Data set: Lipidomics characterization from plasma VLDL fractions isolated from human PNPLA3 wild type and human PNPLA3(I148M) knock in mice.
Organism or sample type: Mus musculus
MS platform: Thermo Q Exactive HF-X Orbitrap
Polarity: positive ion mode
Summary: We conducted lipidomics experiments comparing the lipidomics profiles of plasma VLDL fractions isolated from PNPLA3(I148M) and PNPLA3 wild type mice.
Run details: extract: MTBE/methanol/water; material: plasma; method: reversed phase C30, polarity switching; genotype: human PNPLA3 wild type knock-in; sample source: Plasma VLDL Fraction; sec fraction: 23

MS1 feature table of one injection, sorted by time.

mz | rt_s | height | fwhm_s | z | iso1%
665.5972 | 428 | 3.1e5 | 44 | - | -
396.3472 | 428 | 1.3e5 | 4 | - | -
746.6774 | 430 | 4.5e5 | 46 | - | -
408.3320 | 430 | 1.6e5 | 62 | - | -
311.2557 | 433 | 1.4e5 | 53 | - | -
450.4155 | 433 | 1.3e5 | 8 | - | -
392.3733 | 436 | 1.6e5 | 7 | - | -
683.6092 | 437 | 4.2e5 | 42 | - | -
760.6668 | 437 | 2.3e5 | 45 | - | -
407.3338 | 437 | 1.5e5 | 106 | - | -
680.6387 | 437 | 1.5e5 | 90 | - | -
739.5737 | 438 | 4.4e5 | 45 | 1 | 47
725.6877 | 438 | 2.6e5 | 42 | - | -
666.6013 | 438 | 2.0e5 | 16 | - | -
760.6969 | 438 | 1.4e5 | 28 | - | -
875.7562 | 439 | 1.4e5 | 40 | 1 | 82
790.6865 | 440 | 6.0e5 | 44 | 1 | 29
745.6572 | 440 | 5.8e5 | 45 | - | -
719.6498 | 440 | 4.4e5 | 45 | 1 | 30
747.6826 | 441 | 2.9e5 | 45 | 1 | 27
786.6858 | 442 | 1.2e5 | 71 | - | -
353.3025 | 444 | 2.4e5 | 5 | - | -
684.6125 | 444 | 2.0e5 | 43 | - | -
707.1688 | 444 | 1.4e5 | 7 | - | -
702.2140 | 445 | 5.2e5 | 8 | 1 | 68
769.7147 | 446 | 1.7e5 | 41 | - | -
679.6354 | 447 | 3.1e5 | 44 | - | -
726.6917 | 450 | 1.3e5 | 15 | - | -
420.3682 | 452 | 1.9e5 | 56 | - | -
436.3579 | 457 | 5.2e5 | 73 | - | -
716.6307 | 457 | 1.9e5 | 96 | - | -
761.6928 | 458 | 1.8e5 | 21 | 1 | 59
202.1438 | 460 | 1.9e5 | 118 | - | -
760.6960 | 461 | 1.3e5 | 27 | - | -
364.3571 | 462 | 1.8e5 | 8 | - | -
492.4030 | 463 | 1.6e5 | 20 | - | -
423.3450 | 464 | 2.4e5 | 60 | - | -
470.4206 | 465 | 2.1e5 | 19 | - | -
437.3609 | 473 | 2.0e5 | 50 | - | -
395.3134 | 475 | 2.2e5 | 6 | - | -
409.3120 | 476 | 2.0e5 | 180 | - | -
339.3452 | 477 | 3.9e5 | 141 | - | -
364.3571 | 477 | 1.5e5 | 7 | - | -
368.4251 | 478 | 1.2e5 | 49 | - | -
441.2978 | 492 | 2.2e5 | 57 | - | -
419.3154 | 492 | 1.7e5 | 69 | - | -
730.6542 | 495 | 2.7e5 | 52 | - | -
360.3235 | 497 | 5.3e5 | 46 | - | -
729.6510 | 503 | 5.6e5 | 28 | - | -
759.6734 | 504 | 1.8e5 | 10 | - | -
731.6617 | 505 | 1.9e5 | 24 | 1 | 45
786.6857 | 505 | 1.2e5 | 36 | - | -
223.0700 | 506 | 3.0e5 | 8 | - | -
760.6669 | 506 | 2.3e5 | 9 | - | -
709.6821 | 506 | 1.9e5 | 23 | 1 | 64
225.0655 | 506 | 1.3e5 | 9 | - | -
751.6334 | 507 | 3.7e5 | 12 | 1 | 49
517.2566 | 507 | 1.2e5 | 156 | - | -
356.9093 | 508 | 1.5e5 | 90 | - | -
226.0992 | 508 | 1.3e5 | 289 | - | -
281.1221 | 508 | 1.3e5 | 297 | - | -
776.2327 | 518 | 3.7e5 | 9 | 1 | 73
443.1831 | 518 | 1.6e5 | 268 | - | -
361.3271 | 519 | 1.4e5 | 100 | - | -
226.0121 | 521 | 1.4e5 | 14 | - | -
755.5607 | 533 | 2.4e5 | 7 | 1 | 36
215.0791 | 533 | 2.2e5 | 324 | - | -
480.2781 | 533 | 1.4e5 | 4 | - | -
207.0853 | 536 | 1.5e5 | 338 | - | -
366.3731 | 562 | 2.9e5 | 5 | - | -
512.5042 | 572 | 1.6e5 | 63 | - | -
626.2163 | 577 | 1.4e5 | 7 | - | -
487.3609 | 577 | 1.3e5 | 97 | - | -
447.3453 | 579 | 1.9e5 | 58 | - | -
393.3392 | 580 | 5.9e5 | 33 | - | -
340.3576 | 580 | 4.4e5 | 7 | 1 | 25
786.6325 | 581 | 1.3e5 | 10 | - | -
466.5350 | 583 | 5.1e5 | 6 | 1 | 38
850.2518 | 592 | 2.6e5 | 7 | - | -
851.2533 | 592 | 2.3e5 | 7 | - | -
852.2512 | 592 | 2.1e5 | 7 | 1 | 46
226.9515 | 600 | 2.5e5 | 223 | - | -
786.6324 | 611 | 1.8e5 | 11 | 1 | 51
745.6574 | 615 | 4.1e5 | 49 | 1 | 51
675.6235 | 615 | 1.7e5 | 33 | - | -
674.6202 | 619 | 3.6e5 | 38 | - | -
637.6248 | 621 | 6.1e5 | 37 | 1 | 46
226.1298 | 621 | 1.3e5 | 346 | - | -
659.6042 | 622 | 5.3e5 | 42 | - | -
807.5582 | 622 | 1.4e5 | 31 | - | -
675.5446 | 623 | 1.8e5 | 11 | - | -
660.6091 | 629 | 2.1e5 | 39 | - | -
780.5548 | 630 | 3.3e5 | 12 | 1 | 60
639.5828 | 631 | 1.7e5 | 35 | - | -
241.0697 | 635 | 1.2e5 | 163 | - | -
804.5547 | 637 | 6.5e5 | 13 | 1 | 53
531.4082 | 637 | 3.7e5 | 8 | 1 | 35
553.3901 | 637 | 2.0e5 | 7 | 1 | 36
854.5704 | 639 | 3.0e5 | 10 | 1 | 58
288.9219 | 642 | 2.6e5 | 449 | - | -
294.9389 | 642 | 1.5e5 | 150 | - | -
706.5944 | 648 | 1.7e5 | 40 | - | -
683.6093 | 649 | 6.3e5 | 45 | - | -
705.5911 | 650 | 3.3e5 | 33 | - | -
874.5580 | 650 | 1.7e5 | 9 | - | -
754.5391 | 650 | 1.5e5 | 9 | - | -
684.6126 | 653 | 3.5e5 | 37 | - | -
663.6405 | 653 | 1.4e5 | 29 | - | -
251.2230 | 653 | 1.3e5 | 202 | - | -
445.3679 | 656 | 1.3e5 | 47 | - | -
536.1657 | 657 | 1.2e5 | 11 | - | -
265.2023 | 659 | 1.3e5 | 199 | - | -
608.4658 | 661 | 1.3e5 | 13 | - | -
730.5388 | 664 | 4.3e5 | 11 | - | -
700.2352 | 664 | 1.4e5 | 7 | 1 | 65
924.2713 | 666 | 1.9e5 | 8 | - | -
731.5420 | 666 | 1.6e5 | 12 | - | -
443.3344 | 667 | 2.1e5 | 166 | - | -
925.2716 | 667 | 1.8e5 | 6 | 1 | 71
493.4731 | 668 | 5.8e5 | 257 | - | -
323.1825 | 668 | 1.2e5 | 339 | - | -
328.2540 | 669 | 2.7e5 | 117 | - | -
671.6090 | 672 | 1.3e5 | 28 | - | -
804.5549 | 678 | 2.7e5 | 11 | - | -
792.5545 | 678 | 2.4e5 | 11 | - | -
805.5583 | 680 | 1.2e5 | 11 | - | -
793.5582 | 681 | 1.2e5 | 12 | - | -
231.1350 | 681 | 1.2e5 | 211 | - | -
328.2845 | 681 | 1.2e5 | 57 | - | -
219.1449 | 682 | 2.1e5 | 241 | - | -
809.5774 | 687 | 1.3e5 | 11 | - | -
494.4765 | 688 | 2.1e5 | 229 | - | -
297.2034 | 688 | 1.4e5 | 182 | - | -
540.5357 | 689 | 1.9e5 | 31 | - | -
876.5604 | 690 | 1.8e5 | 7 | 1 | 67
818.5701 | 691 | 1.2e5 | 11 | - | -
719.5711 | 692 | 1.8e5 | 8 | - | -
329.1933 | 692 | 1.6e5 | 278 | - | -
257.1359 | 693 | 1.6e5 | 239 | - | -
421.3519 | 693 | 1.2e5 | 317 | - | -
301.1620 | 695 | 1.3e5 | 347 | - | -
717.6142 | 696 | 1.2e5 | 174 | - | -
283.1876 | 696 | 1.2e5 | 270 | - | -
308.2432 | 699 | 1.6e5 | 197 | - | -
210.1603 | 699 | 1.4e5 | 308 | - | -
228.1167 | 699 | 1.4e5 | 652 | - | -
760.6678 | 701 | 1.3e5 | 78 | - | -
255.2179 | 702 | 1.5e5 | 145 | - | -
369.2978 | 702 | 1.3e5 | 157 | - | -
405.1256 | 703 | 1.3e5 | 163 | - | -
209.1007 | 703 | 6.3e5 | 285 | - | -
768.5545 | 704 | 2.8e5 | 12 | 1 | 51
255.1062 | 706 | 4.6e5 | 218 | - | -
508.5822 | 710 | 1.2e5 | 8 | - | -
297.1670 | 710 | 1.3e5 | 181 | - | -
235.1300 | 714 | 1.9e5 | 351 | - | -
794.5700 | 715 | 1.6e5 | 11 | - | -
245.1720 | 716 | 1.6e5 | 211 | - | -
216.1457 | 716 | 1.3e5 | 225 | - | -
232.1545 | 719 | 1.8e5 | 56 | - | -
231.1201 | 719 | 1.3e5 | 138 | - | -
209.1649 | 720 | 1.3e5 | 221 | - | -
254.1610 | 720 | 1.3e5 | 338 | - | -
213.1096 | 721 | 2.5e5 | 385 | - | -
411.3511 | 722 | 2.4e5 | 233 | - | -
570.5477 | 723 | 1.8e5 | 7 | - | -
717.6139 | 723 | 1.3e5 | 10 | - | -
244.1404 | 724 | 1.6e5 | 23 | - | -
220.9346 | 724 | 1.4e5 | 192 | - | -
267.1570 | 724 | 1.4e5 | 287 | - | -
847.6039 | 725 | 4.0e5 | 6 | 1 | 41
731.6880 | 725 | 3.6e5 | 18 | - | -
758.6781 | 725 | 2.7e5 | 24 | - | -
685.6939 | 725 | 2.0e5 | 11 | - | -
730.6808 | 725 | 4.5e5 | 9 | - | -
700.6363 | 725 | 3.2e5 | 26 | - | -
415.3031 | 726 | 2.1e5 | 43 | - | -
228.1456 | 726 | 1.4e5 | 87 | - | -
291.2535 | 726 | 1.3e5 | 113 | - | -
744.7009 | 727 | 3.6e5 | 22 | - | -
232.1122 | 727 | 2.2e5 | 40 | - | -
508.5818 | 728 | 3.2e5 | 6 | - | -
770.5704 | 729 | 3.9e5 | 24 | - | -
270.1559 | 729 | 1.3e5 | 139 | - | -
799.7235 | 730 | 2.5e5 | 14 | - | -
386.3413 | 730 | 1.5e5 | 11 | - | -
281.2335 | 730 | 1.3e5 | 10 | - | -
724.7052 | 730 | 1.2e5 | 4 | - | -
647.6461 | 731 | 1.9e5 | 9 | - | -
432.2805 | 731 | 1.7e5 | 21 | - | -
268.1762 | 731 | 1.6e5 | 292 | - | -
421.3518 | 731 | 1.6e5 | 33 | - | -
222.1348 | 731 | 1.3e5 | 262 | - | -
754.7232 | 732 | 3.6e5 | 19 | - | -
750.7234 | 732 | 2.8e5 | 16 | - | -
261.1311 | 732 | 2.7e5 | 123 | - | -
547.3997 | 732 | 1.7e5 | 5 | - | -
260.1354 | 732 | 1.7e5 | 25 | - | -
313.1167 | 732 | 1.4e5 | 20 | - | -
202.1382 | 733 | 1.9e5 | 161 | - | -
896.5397 | 733 | 1.9e5 | 8 | - | -
283.2129 | 733 | 1.3e5 | 55 | - | -
806.4993 | 733 | 4.4e5 | 6 | - | -
201.8886 | 733 | 4.2e5 | 12 | - | -
723.7083 | 733 | 2.8e5 | 19 | - | -
839.7924 | 733 | 2.5e5 | 17 | - | -
294.1549 | 733 | 2.1e5 | 77 | - | -
801.7279 | 733 | 1.8e5 | 15 | - | -
251.2227 | 733 | 1.5e5 | 4 | - | -
311.2553 | 733 | 1.4e5 | 7 | - | -
307.2492 | 733 | 1.3e5 | 6 | - | -
778.7518 | 733 | 1.3e5 | 8 | - | -
225.1610 | 733 | 1.2e5 | 10 | - | -
246.1209 | 733 | 1.2e5 | 12 | - | -
753.7200 | 734 | 5.7e5 | 17 | - | -
798.7207 | 734 | 4.8e5 | 15 | - | -
814.7148 | 734 | 4.0e5 | 24 | 1 | 68
706.5899 | 734 | 3.8e5 | 18 | - | -
749.7240 | 734 | 3.4e5 | 13 | - | -
725.7249 | 734 | 1.9e5 | 10 | - | -
211.1805 | 734 | 1.6e5 | 246 | - | -
708.6473 | 734 | 1.6e5 | 17 | - | -
248.1353 | 734 | 1.5e5 | 58 | - | -
781.6918 | 734 | 1.5e5 | 13 | - | -
224.1502 | 734 | 1.4e5 | 117 | - | -
293.1722 | 734 | 1.3e5 | 12 | - | -
224.7858 | 735 | 2.8e5 | 14 | - | -
311.1825 | 735 | 2.2e5 | 32 | - | -
855.7409 | 735 | 2.1e5 | 12 | - | -
341.1933 | 735 | 2.1e5 | 68 | - | -
267.1569 | 735 | 1.8e5 | 5 | - | -
726.6117 | 735 | 1.6e5 | 7 | - | -
337.1982 | 735 | 1.4e5 | 5 | - | -
542.4267 | 735 | 1.2e5 | 247 | - | -
755.6781 | 736 | 3.9e5 | 23 | 1 | 51
229.1992 | 736 | 2.8e5 | 48 | - | -
277.2385 | 736 | 2.1e5 | 187 | - | -
297.1220 | 736 | 2.0e5 | 78 | - | -
301.4877 | 736 | 1.5e5 | 10 | - | -
725.5555 | 737 | 6.6e5 | 7 | 1 | 50
201.6439 | 737 | 6.3e5 | 12 | - | -
709.6919 | 737 | 5.9e5 | 18 | 1 | 50
755.5564 | 737 | 5.5e5 | 9 | - | -
392.3136 | 737 | 3.5e5 | 15 | - | -
422.7619 | 737 | 3.4e5 | 9 | - | -
800.7249 | 737 | 3.2e5 | 17 | - | -
201.8946 | 737 | 3.1e5 | 13 | - | -
522.5079 | 737 | 3.0e5 | 64 | - | -
243.1564 | 737 | 2.6e5 | 163 | - | -
344.1761 | 737 | 2.4e5 | 31 | - | -
257.1606 | 737 | 2.1e5 | 14 | - | -
309.2033 | 737 | 1.9e5 | 29 | - | -
339.1775 | 737 | 1.9e5 | 174 | - | -
840.7978 | 737 | 1.7e5 | 6 | - | -
844.5260 | 737 | 1.7e5 | 5 | - | -
265.2387 | 737 | 1.5e5 | 119 | - | -
258.1560 | 737 | 1.4e5 | 18 | - | -
255.0750 | 737 | 1.4e5 | 52 | - | -
233.1537 | 737 | 1.3e5 | 7 | - | -
287.1467 | 737 | 1.2e5 | 120 | - | -
681.5795 | 738 | 5.3e5 | 11 | - | -
253.1273 | 738 | 4.1e5 | 23 | - | -
331.1125 | 738 | 3.0e5 | 25 | - | -
223.1180 | 738 | 2.9e5 | 19 | - | -
231.0936 | 738 | 2.0e5 | 227 | - | -
663.6400 | 738 | 1.9e5 | 33 | - | -
309.2278 | 738 | 1.6e5 | 84 | - | -
244.1657 | 738 | 1.6e5 | 30 | - | -
245.1719 | 738 | 1.4e5 | 7 | - | -
409.3129 | 739 | 4.7e5 | 11 | - | -
265.0907 | 739 | 3.7e5 | 14 | - | -
776.5773 | 739 | 2.5e5 | 12 | - | -
277.1406 | 739 | 2.3e5 | 225 | - | -
393.4218 | 739 | 2.3e5 | 4 | - | -
443.1830 | 739 | 2.2e5 | 31 | - | -
494.4765 | 739 | 2.1e5 | 26 | - | -
546.4886 | 739 | 2.0e5 | 14 | - | -
297.2031 | 739 | 2.0e5 | 11 | - | -
267.2180 | 739 | 1.9e5 | 110 | - | -
717.6136 | 739 | 1.9e5 | 24 | - | -
228.1456 | 739 | 1.7e5 | 7 | - | -
279.1064 | 740 | 3.7e5 | 16 | - | -
556.5304 | 740 | 3.4e5 | 14 | - | -
505.5094 | 740 | 2.8e5 | 38 | - | -
337.1599 | 740 | 2.6e5 | 13 | - | -
221.1760 | 740 | 2.2e5 | 29 | - | -
317.1568 | 740 | 2.1e5 | 65 | - | -
420.3319 | 740 | 1.8e5 | 23 | - | -
265.0034 | 740 | 1.5e5 | 32 | - | -
384.3260 | 740 | 1.5e5 | 19 | - | -
356.9090 | 740 | 1.2e5 | 11 | - | -
706.5388 | 740 | 6.5e5 | 11 | 1 | 38
283.0802 | 740 | 5.1e5 | 14 | - | -
240.1147 | 740 | 5.1e5 | 14 | - | -
854.5673 | 740 | 4.8e5 | 8 | 1 | 63
237.0959 | 740 | 4.7e5 | 15 | - | -
395.3510 | 740 | 4.5e5 | 19 | - | -
281.1221 | 740 | 3.8e5 | 14 | - | -
325.1610 | 740 | 3.7e5 | 15 | - | -
669.6213 | 740 | 3.1e5 | 10 | - | -
327.1776 | 740 | 2.5e5 | 11 | - | -
276.1067 | 740 | 2.3e5 | 28 | - | -
266.1727 | 740 | 2.2e5 | 24 | - | -
266.1474 | 740 | 2.1e5 | 21 | - | -
350.2979 | 740 | 2.1e5 | 6 | - | -
665.6029 | 740 | 2.0e5 | 26 | - | -
1021.8508 | 740 | 2.0e5 | 10 | - | -
281.1721 | 740 | 1.8e5 | 81 | - | -
213.0982 | 740 | 1.7e5 | 79 | - | -
211.0925 | 740 | 1.7e5 | 25 | - | -
271.1878 | 740 | 1.5e5 | 8 | - | -
313.1619 | 740 | 1.4e5 | 37 | - | -
201.1598 | 740 | 1.3e5 | 40 | - | -
255.0853 | 741 | 5.2e5 | 13 | - | -
275.1230 | 741 | 4.1e5 | 11 | - | -
549.5358 | 741 | 3.4e5 | 35 | - | -
350.2665 | 741 | 2.6e5 | 64 | - | -
311.1440 | 741 | 2.4e5 | 14 | - | -
388.8005 | 741 | 2.3e5 | 10 | - | -
668.6656 | 741 | 2.0e5 | 18 | - | -
389.3024 | 741 | 2.0e5 | 5 | - | -
345.1884 | 741 | 2.0e5 | 19 | - | -
325.1982 | 741 | 1.9e5 | 80 | - | -
701.5832 | 741 | 1.8e5 | 11 | - | -
251.1115 | 742 | 5.4e5 | 14 | - | -
339.1388 | 742 | 5.3e5 | 12 | - | -
386.3782 | 742 | 4.3e5 | 10 | - | -
360.3236 | 742 | 4.3e5 | 11 | - | -
720.6363 | 742 | 3.1e5 | 10 | - | -
875.7560 | 742 | 2.5e5 | 10 | - | -
771.5734 | 742 | 2.5e5 | 24 | - | -
241.0696 | 742 | 2.4e5 | 12 | - | -
423.3453 | 742 | 2.3e5 | 29 | - | -
430.3641 | 742 | 2.1e5 | 35 | - | -
212.1587 | 742 | 2.1e5 | 173 | - | -
429.3726 | 742 | 2.0e5 | 5 | - | -
577.5673 | 742 | 1.9e5 | 22 | - | -
367.1709 | 742 | 1.8e5 | 9 | - | -
682.5819 | 742 | 1.7e5 | 10 | - | -
248.1242 | 742 | 1.7e5 | 31 | - | -
214.0498 | 742 | 1.5e5 | 7 | - | -
213.1710 | 742 | 1.3e5 | 134 | - | -
279.1574 | 742 | 1.3e5 | 14 | - | -
474.3906 | 743 | 3.7e5 | 42 | - | -
792.5903 | 743 | 3.1e5 | 9 | - | -
268.1021 | 743 | 3.1e5 | 12 | - | -
805.6215 | 743 | 2.3e5 | 5 | - | -
271.2266 | 743 | 2.1e5 | 35 | - | -
204.1173 | 743 | 2.0e5 | 57 | - | -
800.7259 | 743 | 2.0e5 | 4 | - | -
268.1762 | 743 | 1.9e5 | 27 | - | -
267.0979 | 743 | 1.8e5 | 11 | - | -
512.3012 | 743 | 1.8e5 | 33 | - | -
791.6902 | 743 | 1.7e5 | 33 | - | -
242.0347 | 743 | 1.7e5 | 21 | - | -
287.1467 | 743 | 1.5e5 | 9 | - | -
367.1334 | 743 | 1.4e5 | 7 | - | -
224.7819 | 744 | 3.5e5 | 11 | - | -
381.1495 | 744 | 3.4e5 | 13 | - | -
477.4782 | 744 | 3.1e5 | 30 | - | -
223.0700 | 744 | 2.8e5 | 13 | - | -
329.1933 | 744 | 2.1e5 | 18 | - | -
210.1795 | 744 | 2.0e5 | 57 | - | -
365.1551 | 744 | 1.9e5 | 5 | - | -
257.1721 | 744 | 1.6e5 | 199 | - | -
289.1620 | 744 | 1.5e5 | 45 | - | -
353.1544 | 745 | 4.4e5 | 16 | - | -
741.5546 | 745 | 4.2e5 | 7 | - | -
346.3332 | 745 | 3.8e5 | 8 | - | -
736.6344 | 745 | 3.7e5 | 4 | - | -
761.6892 | 745 | 2.6e5 | 16 | - | -
323.1450 | 745 | 2.0e5 | 18 | - | -
310.1121 | 745 | 1.9e5 | 5 | - | -
279.1814 | 745 | 1.6e5 | 50 | - | -
339.2139 | 745 | 1.5e5 | 35 | - | -
309.2034 | 745 | 1.5e5 | 14 | - | -
645.4985 | 745 | 1.4e5 | 17 | - | -
209.1649 | 745 | 1.2e5 | 10 | - | -
517.2567 | 746 | 3.6e5 | 9 | - | -
282.1173 | 746 | 2.4e5 | 14 | - | -
802.6303 | 746 | 2.4e5 | 4 | - | -
415.2114 | 746 | 2.3e5 | 87 | - | -
301.1620 | 746 | 2.1e5 | 33 | - | -
551.2409 | 746 | 2.0e5 | 23 | - | -
366.1394 | 746 | 1.9e5 | 32 | - | -
445.3677 | 746 | 1.8e5 | 26 | - | -
313.1982 | 746 | 1.8e5 | 26 | - | -
839.7926 | 746 | 1.4e5 | 6 | - | -
207.1604 | 747 | 2.3e5 | 341 | - | -
780.5128 | 747 | 1.8e5 | 6 | - | -
763.5365 | 747 | 1.7e5 | 6 | - | -
270.2427 | 747 | 1.6e5 | 12 | - | -
257.1360 | 747 | 1.4e5 | 13 | - | -
351.3299 | 747 | 1.7e5 | 8 | - | -
237.1342 | 747 | 1.7e5 | 338 | - | -
293.1720 | 747 | 1.4e5 | 21 | - | -
335.2192 | 747 | 1.4e5 | 7 | - | -
302.3054 | 747 | 1.3e5 | 23 | - | -
496.3854 | 747 | 1.3e5 | 5 | - | -
716.6310 | 747 | 1.2e5 | 6 | - | -
